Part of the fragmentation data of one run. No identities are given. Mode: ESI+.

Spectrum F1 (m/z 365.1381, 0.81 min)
120.080 10
142.081 7
146.064 9
151.044 6
187.072 7
188.074 5
205.098 6
261.024 6
279.123 6
303.142 6
310.129 6
311.167 6
334.893 6
344.143 8
349.150 16
363.297 6
365.136 100

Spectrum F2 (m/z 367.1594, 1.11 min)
103.055 5
119.078 6
120.081 14
120.875 5
128.063 5
143.107 5
145.064 8
188.067 6
205.092 8
208.097 5
208.117 6
223.112 5
253.141 7
279.914 7
329.035 5
332.130 5
333.668 7
365.133 100

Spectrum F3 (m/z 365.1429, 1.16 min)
97.989 35
103.051 39
105.073 41
106.068 39
118.067 35
120.082 100
132.076 37
142.071 70
161.084 35
166.086 48
188.071 39
197.115 52
205.093 98
223.108 35
281.077 50
318.980 48
319.065 43
331.145 37

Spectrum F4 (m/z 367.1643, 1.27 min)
118.063 6
120.082 15
125.061 6
157.052 6
188.068 5
205.094 11
223.101 6
224.104 4
227.132 7
237.125 7
243.099 8
253.129 6
290.110 6
349.155 5
351.208 6
365.135 100

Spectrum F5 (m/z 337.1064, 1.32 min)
103.053 10
115.055 8
116.086 6
120.081 39
121.085 7
123.117 6
154.064 7
167.089 13
172.070 12
180.087 7
223.106 23
225.113 6
237.253 7
280.126 10
291.146 6
319.139 18
335.240 7
337.104 100

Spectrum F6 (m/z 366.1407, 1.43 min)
137.081 16
175.069 16
177.100 15
180.009 16
183.101 16
208.091 17
223.108 14
242.138 16
243.103 11
279.917 15
326.013 15
328.999 20
337.214 20
354.109 15
364.170 15
366.138 100

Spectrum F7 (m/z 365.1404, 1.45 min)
157.067 100
177.106 86
185.059 95
189.095 86
223.111 91

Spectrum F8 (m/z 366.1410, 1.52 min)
175.159 23
201.016 19
215.145 20
223.114 20
231.096 25
243.100 18
267.039 18
284.017 19
285.990 18
338.087 21
366.142 100

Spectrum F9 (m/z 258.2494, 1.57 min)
101.063 45
103.082 36
105.037 36
115.070 41
121.100 41
129.102 36
130.050 53
132.105 40
142.048 40
187.175 38
188.082 38
198.117 40
200.073 43
213.021 45
216.140 62
224.104 38
244.117 100
258.250 81

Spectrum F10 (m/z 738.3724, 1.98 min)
158.093 6
162.095 8
175.123 6
203.102 7
230.151 7
302.146 6
330.140 6
358.222 6
390.689 6
474.206 8
493.076 6
550.687 6
622.938 6
629.573 7
631.123 7
636.293 6
682.266 6
738.370 100

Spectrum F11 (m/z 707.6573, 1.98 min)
193.095 16
308.137 13
312.104 11
316.119 14
358.053 11
365.135 56
366.137 29
439.157 10
502.262 10
503.903 11
505.238 16
659.296 11
684.293 10
696.281 11
703.819 14
704.710 11
705.967 10
707.654 100

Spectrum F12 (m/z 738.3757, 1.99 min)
176.109 10
187.069 10
261.092 10
288.126 11
342.184 10
438.690 11
492.918 10
513.729 11
541.747 11
554.248 12
561.263 10
595.295 10
652.321 10
703.850 12
715.366 10
736.280 16
736.317 11
738.369 100

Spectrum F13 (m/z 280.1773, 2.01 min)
105.037 7
129.104 9
143.114 8
193.025 9
197.123 8
202.123 8
215.084 9
215.140 8
223.055 8
239.014 8
251.082 9
257.181 8
260.113 8
260.164 8
265.139 8
271.169 8
273.137 8
280.177 100

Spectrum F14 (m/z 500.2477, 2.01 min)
120.085 8
177.103 8
186.084 8
188.123 7
195.088 9
219.162 8
235.072 14
268.162 11
338.165 8
343.870 9
359.178 8
383.201 8
428.708 8
461.465 8
487.192 8
491.728 17
498.211 12
500.247 100

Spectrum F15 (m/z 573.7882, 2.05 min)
115.051 27
201.093 24
240.134 33
241.097 19
270.129 23
287.095 27
290.124 25
297.173 19
308.100 20
383.212 21
394.175 21
441.209 23
457.174 19
482.198 20
523.727 27
565.221 20
571.554 20
573.791 100

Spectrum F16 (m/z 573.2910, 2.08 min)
115.049 10
116.072 7
127.050 6
184.071 8
185.077 7
194.056 6
214.082 6
229.096 6
241.093 7
343.135 9
382.138 8
398.210 6
429.189 6
458.548 6
469.249 6
489.286 11
514.766 6
573.288 100

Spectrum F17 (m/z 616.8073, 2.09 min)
153.147 6
172.070 8
185.085 7
213.098 9
214.089 6
270.123 5
283.098 6
298.161 7
304.140 6
314.179 6
315.160 5
316.122 6
354.068 6
414.004 5
547.607 6
614.792 17
615.289 9
616.803 100

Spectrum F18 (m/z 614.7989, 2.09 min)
94.044 29
110.072 40
127.059 28
145.059 31
184.074 41
244.126 28
286.113 33
297.129 31
369.141 28
371.674 28
451.154 29
482.687 29
509.263 30
532.265 28
555.006 30
612.916 29
612.970 29
614.792 100

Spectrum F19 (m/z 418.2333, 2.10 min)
106.050 44
129.104 19
216.136 12
219.132 13
243.128 11
269.135 11
288.160 11
339.134 10
342.711 13
343.197 13
344.697 11
351.703 14
356.703 18
357.206 17
365.707 27
409.222 22
409.728 20
418.230 100

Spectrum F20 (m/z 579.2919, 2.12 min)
95.057 11
103.057 8
130.050 10
134.101 9
138.102 11
175.072 10
178.092 8
202.095 8
213.126 12
286.153 14
365.133 10
419.170 10
475.927 8
548.654 9
570.808 9
576.601 9
577.783 9
579.284 100

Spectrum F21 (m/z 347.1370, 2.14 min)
111.046 11
124.056 7
125.060 11
127.040 6
132.102 13
139.036 8
153.053 18
154.063 19
169.097 9
185.081 100
189.126 21
197.091 7
201.124 7
214.119 17
229.115 11
246.147 31
328.180 7
345.214 9

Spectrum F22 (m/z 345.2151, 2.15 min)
105.034 15
110.036 12
125.060 9
132.102 12
134.046 12
139.038 12
153.054 27
154.063 12
163.076 29
185.081 100
189.124 21
200.137 11
214.119 26
242.175 10
246.145 38
283.180 7
300.193 8
345.215 19

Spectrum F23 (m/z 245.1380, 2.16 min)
119.061 8
132.104 6
137.130 7
170.083 8
197.128 5
198.132 8
199.135 11
207.140 10
209.148 7
211.093 7
243.125 5
245.136 100

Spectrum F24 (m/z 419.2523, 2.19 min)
120.080 12
133.062 12
136.077 14
171.111 14
173.130 26
201.122 47
219.134 100
220.133 20
246.143 13
284.193 18
286.142 17
296.194 62
306.167 18
307.167 15
314.208 16
401.241 15
417.187 12
419.248 48

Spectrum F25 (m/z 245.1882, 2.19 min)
124.060 38
129.067 30
131.104 33
132.102 23
133.108 41
143.116 29
152.113 29
163.051 42
176.971 36
186.128 58
193.122 38
197.128 100
203.139 44
215.139 39
222.112 36
228.029 41
243.143 35
243.229 32

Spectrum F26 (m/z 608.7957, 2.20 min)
120.080 8
132.117 6
136.076 14
191.079 6
326.150 7
365.133 7
366.133 10
408.139 8
414.208 7
518.736 7
527.264 15
527.754 14
604.972 7
605.294 8
605.617 6
605.951 6
607.043 7
608.787 100

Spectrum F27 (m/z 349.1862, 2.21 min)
96.019 4
143.116 4
147.075 6
153.057 11
154.064 5
185.083 25
186.083 4
187.107 7
188.113 6
213.119 4
215.098 5
248.133 4
255.151 4
263.135 4
293.112 5
293.135 4
294.188 4
349.184 100

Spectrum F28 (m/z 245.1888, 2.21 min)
99.048 15
122.042 16
123.070 13
129.056 14
129.102 52
130.041 17
132.102 37
133.106 14
157.015 13
169.105 16
186.120 14
197.130 100
198.133 48
199.138 20
204.155 16
226.106 19
226.179 14
243.176 16

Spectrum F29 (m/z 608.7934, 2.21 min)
102.057 5
136.076 7
182.081 5
201.129 4
226.120 4
239.102 4
268.147 5
286.150 7
293.112 7
365.135 6
414.217 5
415.216 5
527.260 10
527.761 8
590.268 6
605.625 6
605.957 6
608.790 100

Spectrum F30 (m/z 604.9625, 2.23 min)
202.083 16
244.138 10
269.115 11
271.119 11
315.160 10
372.199 10
419.253 11
428.193 10
494.742 10
527.251 13
559.258 12
598.951 13
599.604 12
601.774 11
602.274 11
602.515 10
603.344 13
604.955 100

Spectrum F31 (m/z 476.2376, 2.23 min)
112.087 15
120.078 10
167.070 10
173.124 25
185.082 14
197.088 15
201.120 19
202.128 15
209.082 23
227.091 13
251.118 13
281.104 19
284.138 10
293.099 10
299.120 10
317.118 20
433.220 17
476.232 100

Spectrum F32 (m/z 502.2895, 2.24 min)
130.053 28
136.076 20
147.079 30
148.080 23
182.082 35
194.051 20
243.132 57
257.168 23
260.160 79
261.148 20
263.139 21
354.177 25
356.217 26
371.222 21
410.496 22
425.175 21
500.739 22
502.284 100

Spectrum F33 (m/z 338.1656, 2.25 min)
112.087 37
129.104 91
130.053 75
143.119 100
148.059 74
156.082 42
171.113 63
172.114 46
187.156 52
207.143 38
226.077 35
229.111 35
247.179 55
258.199 46
295.069 35
300.158 72
319.285 58
329.158 37

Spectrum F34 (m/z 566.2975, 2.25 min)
107.047 7
129.068 6
130.048 11
166.132 8
183.093 6
231.072 6
239.159 7
251.126 8
307.111 6
337.100 8
385.216 8
403.233 7
430.166 6
454.171 9
471.258 7
500.281 6
555.245 7
566.291 100

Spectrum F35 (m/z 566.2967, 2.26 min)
112.084 6
115.085 7
120.083 13
178.065 6
232.152 6
251.125 18
254.091 6
261.050 6
321.150 8
355.176 6
445.202 7
496.675 7
532.705 8
556.262 6
560.261 6
561.658 9
563.141 7
566.289 100

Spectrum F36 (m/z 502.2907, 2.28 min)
102.057 14
120.083 12
129.101 11
130.049 18
147.075 21
201.125 13
243.134 52
251.123 11
260.160 100
261.165 26
288.158 11
356.217 25
357.211 9
371.194 13
389.196 10
401.242 9
492.216 9
502.287 87

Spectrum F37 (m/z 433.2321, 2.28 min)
130.049 10
181.110 7
201.129 7
203.066 12
231.171 21
256.128 11
257.140 15
270.115 8
274.133 9
284.123 100
285.129 17
301.196 7
302.133 49
303.142 7
341.235 7
415.217 8
431.206 10
433.232 22

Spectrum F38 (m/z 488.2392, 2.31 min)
131.117 13
148.058 23
196.139 16
203.096 11
229.119 13
273.156 10
283.137 20
301.153 13
337.142 13
354.091 10
355.233 11
376.169 11
400.730 17
421.444 11
458.978 11
479.229 15
483.543 11
488.234 100

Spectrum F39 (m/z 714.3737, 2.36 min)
186.121 7
199.104 10
201.091 6
213.088 10
227.103 17
254.154 7
260.163 12
342.139 9
423.176 7
448.189 7
455.217 8
486.262 35
487.263 9
513.264 7
543.710 7
568.295 28
592.312 7
714.367 100

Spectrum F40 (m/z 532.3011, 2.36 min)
98.024 14
119.050 10
173.128 9
201.122 44
213.158 13
314.204 33
320.145 23
332.183 43
372.190 12
385.245 19
405.000 11
415.217 11
445.193 11
465.248 11
467.915 11
496.279 11
530.754 17
532.296 100

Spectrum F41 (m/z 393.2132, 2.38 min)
115.058 4
152.072 4
185.161 6
195.121 7
202.073 4
209.080 11
216.086 4
229.120 4
243.130 5
249.119 5
259.109 9
267.173 4
278.120 6
300.109 5
350.948 5
357.898 5
376.191 5
393.209 100

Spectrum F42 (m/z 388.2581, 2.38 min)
113.062 19
129.102 12
131.070 8
133.085 22
134.088 12
149.094 15
177.112 24
187.104 9
207.138 22
208.140 19
266.171 8
283.175 8
293.135 13
327.197 19
328.215 9
371.225 100
372.227 20
388.255 12

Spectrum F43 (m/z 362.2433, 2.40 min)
98.060 8
105.033 12
130.055 7
163.076 29
164.065 8
164.083 8
178.107 8
215.136 9
223.107 11
231.168 7
250.114 10
276.156 9
300.107 7
325.181 7
335.166 7
353.219 10
360.143 8
362.240 100

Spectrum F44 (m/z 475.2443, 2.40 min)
110.072 60
113.072 37
129.101 44
148.060 48
159.114 47
177.108 37
186.124 60
187.112 38
197.132 37
201.124 100
229.120 45
247.127 43
253.091 51
304.136 35
309.101 36
335.144 38
449.217 36
457.234 59

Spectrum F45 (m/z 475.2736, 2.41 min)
114.058 9
115.088 11
159.117 15
177.069 9
187.107 10
201.125 12
213.155 13
228.167 10
265.081 9
344.176 11
379.693 9
469.232 9
470.999 9
472.189 12
472.945 17
473.207 9
473.247 17
475.268 100

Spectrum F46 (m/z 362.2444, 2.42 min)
105.030 10
111.081 7
130.062 7
132.105 7
147.985 6
163.074 25
164.081 7
166.083 7
167.035 7
199.120 8
223.109 8
243.167 7
255.119 6
315.213 6
319.203 7
330.281 7
342.197 7
362.241 100

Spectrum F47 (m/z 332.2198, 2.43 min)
105.033 10
120.079 6
132.099 12
144.067 5
149.059 33
150.066 9
171.152 7
173.129 100
174.130 8
197.171 4
201.124 53
202.125 7
228.173 4
257.108 4
321.684 4

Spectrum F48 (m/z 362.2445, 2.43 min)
105.035 19
110.073 12
116.071 11
120.076 11
134.058 9
144.060 10
163.075 45
164.080 18
173.131 15
205.099 9
223.100 12
243.133 20
309.692 9
325.177 9
327.199 11
342.128 9
342.198 20
362.241 100

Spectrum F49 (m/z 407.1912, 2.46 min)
114.092 6
115.060 6
120.081 14
156.082 6
167.066 6
171.109 6
173.136 6
219.061 7
243.126 6
245.149 6
261.140 6
291.143 13
299.216 6
313.102 6
336.106 6
349.170 6
382.674 7
407.188 100

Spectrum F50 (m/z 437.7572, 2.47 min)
129.101 5
173.129 23
174.130 4
200.143 3
201.124 23
202.127 3
214.118 3
228.134 6
291.166 6
300.191 9
301.193 3
337.695 4
348.189 7
429.253 3
431.743 3
435.201 3
435.701 4
437.754 100

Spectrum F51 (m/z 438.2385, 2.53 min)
120.088 16
137.027 9
183.144 9
186.124 9
197.134 9
238.090 10
319.187 9
343.700 13
346.677 9
355.161 9
359.031 11
366.164 10
368.164 9
378.083 9
403.217 10
419.128 9
434.250 10
438.238 100

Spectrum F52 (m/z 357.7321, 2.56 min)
105.033 3
129.102 13
132.102 5
139.086 3
143.118 29
144.123 4
159.109 4
163.076 10
171.113 38
186.122 9
204.131 3
228.135 7
322.209 3
342.198 4
346.712 5
348.726 9
355.685 4
357.729 100

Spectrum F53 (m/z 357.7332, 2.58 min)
129.103 26
132.103 10
143.117 44
163.074 38
171.112 42
172.117 15
186.128 11
200.137 17
201.130 10
228.136 32
229.119 13
317.213 8
322.212 8
322.712 11
341.212 9
342.230 10
356.205 9
357.730 100

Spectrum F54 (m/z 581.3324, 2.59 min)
197.089 19
214.115 18
215.121 9
268.127 11
288.146 12
298.157 9
330.178 9
332.213 9
337.107 18
349.184 10
365.130 14
540.284 8
556.280 9
566.749 9
568.008 9
571.767 9
573.499 9
581.326 100

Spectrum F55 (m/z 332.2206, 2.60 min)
105.031 17
132.100 18
136.076 7
137.055 12
149.060 33
166.080 7
166.127 7
173.128 100
201.123 89
202.122 10
228.195 13
245.080 9
245.127 8
245.188 18
269.162 8
273.074 8
288.119 8
324.156 9

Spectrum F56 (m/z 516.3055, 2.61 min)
102.055 8
136.056 9
143.116 10
204.123 9
217.104 11
271.132 8
283.183 8
288.189 9
305.156 10
339.233 9
341.217 11
344.150 8
455.253 9
494.048 8
499.276 100
500.134 8
500.278 14
516.299 23

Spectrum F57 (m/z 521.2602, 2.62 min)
116.056 7
120.079 10
140.083 6
261.147 7
302.162 6
318.156 6
326.153 6
333.719 6
337.102 9
358.786 6
405.122 6
436.220 6
471.690 6
489.925 8
518.261 6
519.055 6
519.590 6
521.258 100

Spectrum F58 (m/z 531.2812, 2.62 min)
105.075 9
127.051 10
142.060 9
144.130 9
245.185 11
252.133 11
287.097 11
359.233 11
372.184 23
373.185 10
382.169 9
400.180 51
401.192 15
402.196 11
513.272 10
521.731 11
529.230 9
531.275 100

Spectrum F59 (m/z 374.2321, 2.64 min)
91.052 12
106.035 8
124.118 8
173.078 6
193.085 7
197.125 12
215.138 49
223.129 8
225.122 8
228.170 8
243.135 100
244.138 12
261.142 32
276.118 7
314.126 7
344.109 6
354.734 7
356.218 8

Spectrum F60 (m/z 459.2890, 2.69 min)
98.022 14
120.080 11
185.164 57
186.169 11
187.104 14
213.159 99
214.167 16
229.119 27
246.145 100
247.129 74
248.136 17
327.202 23
328.187 39
345.215 15
346.199 24
395.170 13
441.270 11
459.282 40

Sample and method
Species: Homo sapiens
Instrument: maXis
Run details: material: skin swab
Dataset: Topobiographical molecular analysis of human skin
